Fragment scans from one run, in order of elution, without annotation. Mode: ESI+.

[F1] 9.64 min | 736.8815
47.0239 44
67.0320 45
94.9669 45
111.8673 47
158.9646 329
218.9290 44
226.9523 999
227.9551 102
294.9448 74
318.6807 45
362.9251 404
389.8876 43
430.9122 498
498.8993 174
499.9052 44
499.9421 44
566.8858 183
634.8826 74
672.3298 50
702.8658 121
703.8679 44
733.5732 56

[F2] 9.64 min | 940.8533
90.9797 84
158.9650 254
226.9528 999
228.9511 81
264.0921 85
294.9431 200
362.9264 388
412.9240 78
430.2371 95
430.9127 605
432.9472 87
433.2162 81
498.9041 274
566.8881 271
634.8792 179
702.8616 183
762.3282 75
770.8477 125
772.8901 76
838.8476 121
881.7488 76
906.8337 97

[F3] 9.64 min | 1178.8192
226.9516 999
362.9271 734
430.9186 629
498.8999 432
566.8870 234
634.8737 607
669.4866 161
702.8738 522
703.8734 192
704.8875 164
770.8487 401
785.8920 158
805.3105 158
838.8403 192
839.8604 181
906.8184 381
934.1140 155
974.8057 279
1008.7876 181
1042.8136 240
1110.8010 198
1111.2823 243

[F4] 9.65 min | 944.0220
124.9363 145
155.8008 113
158.9625 410
164.9253 152
198.9738 143
226.9508 999
283.0377 100
286.9907 376
294.9309 104
327.3619 102
362.9269 104
430.9171 354
498.8999 252
566.8795 111
582.8394 107
631.7120 119
634.8804 117
690.4771 107
757.4439 117
838.8698 128
879.4899 189
880.4931 228

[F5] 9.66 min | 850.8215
158.9660 336
216.9041 129
226.9517 999
242.9291 212
306.8932 129
308.8968 325
351.8899 119
362.9293 194
374.8808 152
430.9145 261
442.8723 555
444.8659 279
445.8634 121
459.1900 129
498.8925 276
510.8605 292
512.8416 121
578.8361 170
592.4323 147
646.8312 222
808.0105 287
809.3901 121

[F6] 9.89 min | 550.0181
54.9971 228
87.0538 232
113.9635 310
115.9592 999
133.9673 269
166.9443 355
227.9799 281
263.1392 228
432.4654 265
433.9542 351
441.5099 257
466.8445 236
471.4835 400
508.9872 318
509.4813 526
517.9731 367
518.9845 277
520.5268 281
526.9893 608
527.4944 767
528.0013 612
537.9886 253

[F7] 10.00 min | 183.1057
47.9984 148
50.0563 132
51.0148 132
74.9318 205
88.9735 175
95.9693 135
97.8840 148
97.9698 999
113.9639 210
114.9559 143
115.9643 124
116.9745 140
118.9417 264
119.0870 156
121.0678 140
122.0149 129
126.9670 264
130.9614 202
141.9573 334
142.9631 135
163.1480 129
175.8684 127

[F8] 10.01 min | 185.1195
66.0601 120
83.9536 132
86.9981 115
97.9695 999
97.9893 262
98.9663 100
99.9687 97
100.9314 105
104.9605 115
113.9634 209
116.9741 207
117.9332 107
118.9483 112
118.9742 107
125.0228 102
127.0746 122
127.9706 212
128.9348 140
128.9714 137
129.8990 137
141.0507 125
141.9584 294

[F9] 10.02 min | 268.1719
55.0477 393
91.8583 287
105.0355 281
114.9544 287
115.0227 269
149.9443 275
152.9717 325
156.8975 337
167.1171 356
176.1092 287
183.1156 325
191.8859 300
229.0549 306
229.2269 287
232.8750 362
249.1505 606
250.1528 387
251.1396 275
263.7938 325
266.1497 281
266.1990 275
268.1706 999

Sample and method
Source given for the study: LapTop
MS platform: maXis
Study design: 47 runs from 96-well plate positions, measured on a maXis instrument.
Study: LapTop v2
